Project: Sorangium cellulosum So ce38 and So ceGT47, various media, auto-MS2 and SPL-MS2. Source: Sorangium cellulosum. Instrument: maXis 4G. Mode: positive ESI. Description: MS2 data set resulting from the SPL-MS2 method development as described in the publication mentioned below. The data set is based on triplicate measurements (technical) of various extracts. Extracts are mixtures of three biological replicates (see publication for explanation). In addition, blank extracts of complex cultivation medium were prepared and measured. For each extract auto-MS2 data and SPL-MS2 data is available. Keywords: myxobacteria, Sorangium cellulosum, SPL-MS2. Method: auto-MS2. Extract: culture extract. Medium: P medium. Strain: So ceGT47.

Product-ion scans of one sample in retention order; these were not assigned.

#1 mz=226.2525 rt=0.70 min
mz = 209.1287 181.1321 210.1330 154.0749 182.1346
rel_int = 1000 150 118 74 49

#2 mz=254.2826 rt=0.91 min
mz = 195.1134 196.1153 167.1188 194.1292 220.1072 237.1326 197.1205 209.1402
rel_int = 1000 111 82 56 41 33 32 25

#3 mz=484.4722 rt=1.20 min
mz = 369.1762 253.1158 240.1346 227.1031 351.1669 254.1190 370.1828 286.1385 222.1228 341.1812 352.1673 323.1717 245.1113 195.1124 466.2307 333.1570 153.0998 228.1050 241.1374 251.1498 324.1534 268.1227
rel_int = 1000 995 487 335 252 181 179 161 154 138 104 95 93 68 60 59 57 52 50 48 48 46

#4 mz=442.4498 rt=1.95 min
mz = 230.1139 231.1158 213.0865 185.1649 213.1605 329.1780
rel_int = 1000 178 139 69 41 41

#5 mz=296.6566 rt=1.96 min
mz = 164.0933 165.0963 276.1381 281.9080
rel_int = 1000 97 59 47

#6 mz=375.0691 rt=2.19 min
mz = 231.1243 301.1292 273.1339 284.1025 228.1136 251.1499 281.9084 349.1959 223.1546 235.1192 277.1505 263.1138 183.1496 232.1279 230.1492 330.1912 211.1436 312.1913 166.0613 215.1403 221.1379 366.1786
rel_int = 1000 431 382 345 328 323 314 255 224 211 197 192 190 165 164 162 154 126 124 116 116 101

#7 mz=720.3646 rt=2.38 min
mz = 720.3656 360.6880 361.1886 605.3013 577.3094 253.1289 450.2347 578.3098 340.8664 361.6893 299.1654 540.9454 403.2266 623.3110 606.3015 322.8668 456.2316 300.8661 433.4643 568.2924 665.3291 416.7852
rel_int = 1000 971 632 413 304 134 120 118 105 101 94 90 85 82 79 73 73 71 70 70 68 67

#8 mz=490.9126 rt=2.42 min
mz = 360.6871 361.1876 289.1576 450.2370 440.2466 303.1561 261.1234 468.2462 251.1525 361.6886 447.1969 355.1594 305.1718 269.1635 253.1289 366.2124 244.1303 422.2361 379.2413 352.1783 350.8571 351.2513
rel_int = 1000 428 169 87 86 85 83 81 78 76 60 60 58 52 49 49 47 41 35 34 34 33

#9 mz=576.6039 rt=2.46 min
mz = 314.1707 266.1241 363.1774 217.1176 419.7189 573.3103 261.1233 420.2187 500.2333 235.1200 315.1521 316.1781 315.1728 405.7227 384.8699 339.1971 468.2424 526.2776 364.1821 385.2028 259.1360 574.3136
rel_int = 1000 403 398 363 221 217 211 203 185 149 137 134 124 114 109 102 100 100 96 96 95 95

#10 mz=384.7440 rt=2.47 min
mz = 266.1251 259.1357 363.1776 235.1193 315.1514 207.1246 217.1178 249.0973 237.1268 301.1556 296.1598 267.1285 199.1090 364.1794 335.1838 345.1662 252.1454 363.6806 183.1489 340.6640 238.1292 209.0910
rel_int = 1000 807 605 534 415 348 339 276 273 240 216 212 175 144 140 133 128 113 111 104 98 97

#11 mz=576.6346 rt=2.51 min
mz = 314.1708 363.1774 217.1177 419.7199 266.1247 235.1201 315.1525 315.1747 500.2343 259.1353 406.2225 573.3131 364.1785 468.2450 420.2197 405.7211 316.1749 574.3160 545.3174 474.2078 331.1557 468.7446
rel_int = 1000 579 484 318 297 222 212 184 177 160 149 140 135 130 123 120 113 97 88 87 82 81

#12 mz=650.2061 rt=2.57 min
mz = 314.1707 388.1681 217.1183 493.2364 413.1590 315.1750 388.6680 436.6935 493.7387 285.1003 363.1765 647.2699 374.1724 349.1609 332.6539 541.7610 479.2383 391.1744 356.1702 494.2411 339.2013 287.0965
rel_int = 1000 276 268 256 207 198 186 156 150 143 131 111 95 89 78 78 70 66 61 60 56 56

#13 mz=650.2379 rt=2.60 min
mz = 314.1707 388.1675 576.2994 217.1179 433.8813 576.7998 315.1741 494.2367 493.2372 285.0995 388.6711 384.8702 197.1294 541.7626 542.2598 434.2166 332.6526 577.3041 436.6974 418.2126 413.1577 573.3120
rel_int = 1000 478 317 306 167 162 157 141 137 133 128 104 102 101 101 98 95 95 91 91 88 84

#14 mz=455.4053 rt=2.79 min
mz = 215.1393 213.0873 384.8741 216.1422 241.0833 195.0769 312.9328 433.8855 292.1295 427.8765 399.2221 209.0930 382.6848 378.8695 443.7415 393.2137 420.9860 338.1359 369.2064 385.2377 167.0831 383.8736
rel_int = 1000 94 80 75 72 68 54 54 46 45 42 35 34 34 32 32 30 30 29 27 26 26

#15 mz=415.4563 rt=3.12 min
mz = 389.2178 279.1758 226.1552 274.1530 227.1024 320.1608 390.2223 326.1709 169.1334 261.1241 371.2059 197.1287 280.2022 230.1456 353.2174 337.1838 264.1707 292.1633 302.1475 321.1660 233.1273 211.1441
rel_int = 1000 607 506 389 374 336 322 277 262 215 180 178 177 175 165 160 156 154 140 132 119 111

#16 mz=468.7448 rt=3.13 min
mz = 217.1375 346.1802 431.2335 233.1291 172.1164 400.1958 417.2255 414.2092 346.6820 303.1449 203.1174 245.1294 251.1194 337.6666 279.1762 349.1838 466.2436 218.1409 241.1302 418.2322 374.1825 323.6700
rel_int = 1000 759 363 352 345 318 280 256 242 203 182 182 176 168 165 154 145 142 131 124 123 117

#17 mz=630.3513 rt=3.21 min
mz = 244.1296 627.3698 411.2597 312.1920 318.1665 217.1184 628.3755 197.1290 310.2125 528.3022 412.2624 391.1964 393.2485 245.1317 387.2029 211.1446 294.1818 298.1759 218.1226 314.1709 292.2015 529.3032
rel_int = 1000 835 752 492 475 410 409 308 285 248 242 208 204 179 169 163 158 142 138 136 135 130

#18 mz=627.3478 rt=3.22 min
mz = 411.2601 217.1183 312.1913 318.1659 244.1298 528.3007 197.1290 310.2120 412.2619 393.2490 383.2643 211.1443 314.1714 294.1811 391.1984 313.1942 529.3041 609.3591 218.1205 199.1071 387.2032 300.1559
rel_int = 1000 579 533 519 411 287 266 256 207 198 171 141 139 119 117 105 104 79 78 76 73 71

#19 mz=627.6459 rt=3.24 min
mz = 411.2594 217.1187 312.1918 318.1657 244.1289 197.1285 310.2118 383.2647 412.2617 294.1821 393.2488 528.3024 211.1445 381.8937 169.1337 284.1972 609.3591 367.2341 314.1728 313.1957 529.3026 415.2264
rel_int = 1000 637 571 449 266 243 234 208 205 190 188 184 135 121 106 101 99 98 94 86 86 84

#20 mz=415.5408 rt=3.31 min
mz = 389.2179 226.1554 279.1765 227.1031 320.1603 326.1724 274.1540 390.2202 371.2072 302.1509 254.1508 261.1250 337.1875 355.1982 197.1302 292.1646 381.8961 396.2310 280.2020 353.2190 233.1280 360.1929
rel_int = 1000 739 634 576 396 283 255 245 232 213 211 200 194 161 151 148 142 141 133 133 130 127

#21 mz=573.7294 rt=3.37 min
mz = 556.2858 476.2591 413.2288 557.2891 443.2704 197.1034 235.1430 441.2225 263.1378 459.2355 214.1304 302.1504 477.2622 430.2549 278.1674 444.2775 217.1180 217.1334 472.2798 514.2655 363.1772 245.1298
rel_int = 1000 610 334 326 319 251 203 182 172 172 154 152 136 129 117 117 115 112 100 100 97 92

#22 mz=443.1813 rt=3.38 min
mz = 328.1618 383.2295 185.1653 421.2279 421.7269 214.1179 229.0934 213.1595 232.1403 406.2572 345.2228 265.1525 310.1854 342.1787 212.0664 171.1484 297.1521 200.1409 370.2236 399.2352 280.1305 440.2217
rel_int = 1000 996 978 849 650 542 509 491 483 450 395 391 365 358 350 339 328 306 306 306 299 295

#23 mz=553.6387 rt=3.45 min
mz = 244.1300 211.1445 245.1323 310.2122 343.1976 440.2497 183.1496 355.7130 227.1030 246.1349 407.2638 212.1485 197.1286 311.2145
rel_int = 1000 187 125 82 50 48 48 36 34 24 24 22 22 21

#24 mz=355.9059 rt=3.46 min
mz = 296.1355 314.1461 239.1149 290.1605 308.1709 199.1817 211.1192 251.1514 297.1384 244.1313 245.1384 193.1085 291.1637 221.1022 194.0939 195.0888 234.1246 273.1336 166.0619 315.1492 252.1114 280.1773
rel_int = 1000 726 515 463 430 248 210 162 156 150 147 99 93 92 86 86 83 82 80 71 69 69

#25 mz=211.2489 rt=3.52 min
mz = 183.1497 154.0754 184.1516
rel_int = 1000 445 170

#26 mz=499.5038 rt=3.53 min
mz = 474.2087 314.1710 346.1512 217.1186 363.1772 446.2144 475.2110 328.6794 266.1239 315.1742 318.1561 364.1805 272.1386 329.1813 347.1534 218.1224 447.2150 476.2134 296.1613 191.0822 209.0927 199.1081
rel_int = 1000 579 501 496 410 335 289 155 125 117 91 89 77 73 70 59 57 57 53 46 43 40

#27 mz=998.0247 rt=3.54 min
mz = 684.3457 474.2093 685.3478 656.3500 314.1711 475.2110 571.2620 524.3069 363.1766 686.3525 346.1509 446.2141 657.3546 789.4244 652.3618 781.3990 315.1746 572.2644 543.2650 476.2612 667.3202 447.2152
rel_int = 1000 527 419 214 186 165 121 114 97 78 75 66 65 51 44 43 38 38 36 33 32 28

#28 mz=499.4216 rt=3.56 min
mz = 474.2086 314.1707 217.1184 346.1504 363.1772 446.2139 475.2115 266.1251 328.6801 315.1720 347.1525 329.1809 218.1215 272.1367 447.2184 364.1808 209.0922 302.1603 318.1550 199.1075 211.1449 329.6815
rel_int = 1000 563 487 441 430 283 250 129 128 124 106 105 84 83 78 75 69 61 59 57 49 48

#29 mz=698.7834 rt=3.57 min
mz = 312.1911 528.3016 217.1188 318.1657 482.2978 211.1451 294.1814 268.1673 529.3047 313.1959 483.2995 383.2274 510.2908 319.1679 695.3817 381.2500 269.1700 511.2928 314.1707 365.2164 684.3430 454.2999
rel_int = 1000 700 490 449 390 296 238 215 196 194 188 137 89 87 86 83 79 66 62 61 54 50

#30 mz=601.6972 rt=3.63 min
mz = 233.1648 599.3267 261.1602 499.2595 499.7618 390.7532 500.2549 375.2028 397.1931 234.1685 357.2007 560.2693 436.2239 314.1721 341.1834 500.7602 373.8762 590.3230 383.2022 511.2634 228.1331 366.1782
rel_int = 1000 437 357 325 214 212 201 163 160 155 138 137 132 126 122 120 117 116 113 109 106 106
